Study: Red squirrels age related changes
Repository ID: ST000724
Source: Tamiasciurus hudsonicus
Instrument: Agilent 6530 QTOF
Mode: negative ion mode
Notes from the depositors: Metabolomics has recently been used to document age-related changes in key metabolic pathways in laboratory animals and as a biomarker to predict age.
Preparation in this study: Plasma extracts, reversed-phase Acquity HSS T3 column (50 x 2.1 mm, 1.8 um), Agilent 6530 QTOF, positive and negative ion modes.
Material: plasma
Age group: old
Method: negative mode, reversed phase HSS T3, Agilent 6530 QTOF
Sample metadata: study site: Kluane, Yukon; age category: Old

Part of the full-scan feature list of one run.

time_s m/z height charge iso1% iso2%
1299 570.261 2.2e3 1 52 -
1299 648.274 1.8e3 1 34 -
1299 452.280 1.7e3 - - -
1299 102.952 1.6e3 - - -
1299 515.313 5.7e3 1 35 37
1299 762.529 2.6e3 1 51 -
1299 584.232 1.6e3 - - -
1299 494.290 1.6e3 1 40 -
1299 378.266 1.5e3 - - -
1299 132.940 1.5e3 - - -
1299 173.926 1.5e3 - - -
1300 117.929 2.0e3 - - -
1300 98.939 1.9e3 - - -
1300 248.960 1.7e3 - - -
1300 129.936 1.7e3 - - -
1301 299.222 5.3e3 1 21 -
1301 475.293 4.6e3 1 36 22
1301 853.461 2.3e3 1 59 -
1301 341.241 1.8e3 - - -
1301 424.245 1.5e3 - - -
1301 586.315 3.4e3 1 45 -
1302 431.279 6.6e3 1 30 -
1302 317.213 2.8e3 - - -
1302 778.520 2.2e3 1 50 -
1302 649.395 1.8e3 1 56 -
1302 395.169 4.2e3 - - -
1302 375.237 3.9e3 - - -
1302 433.132 2.8e3 1 40 -
1303 667.416 6.7e3 1 40 -
1303 347.201 6.2e3 1 17 -
1303 401.193 5.0e3 1 21 -
1303 394.148 4.9e3 - - -
1303 411.149 4.2e3 1 28 -
1303 645.435 3.7e3 1 35 -
1303 850.522 3.7e3 1 54 29
1303 689.398 3.0e3 1 47 -
1303 430.123 3.0e3 1 47 56
1303 391.165 2.8e3 - - -
1303 621.399 2.3e3 - - -
1303 683.383 2.2e3 1 38 -
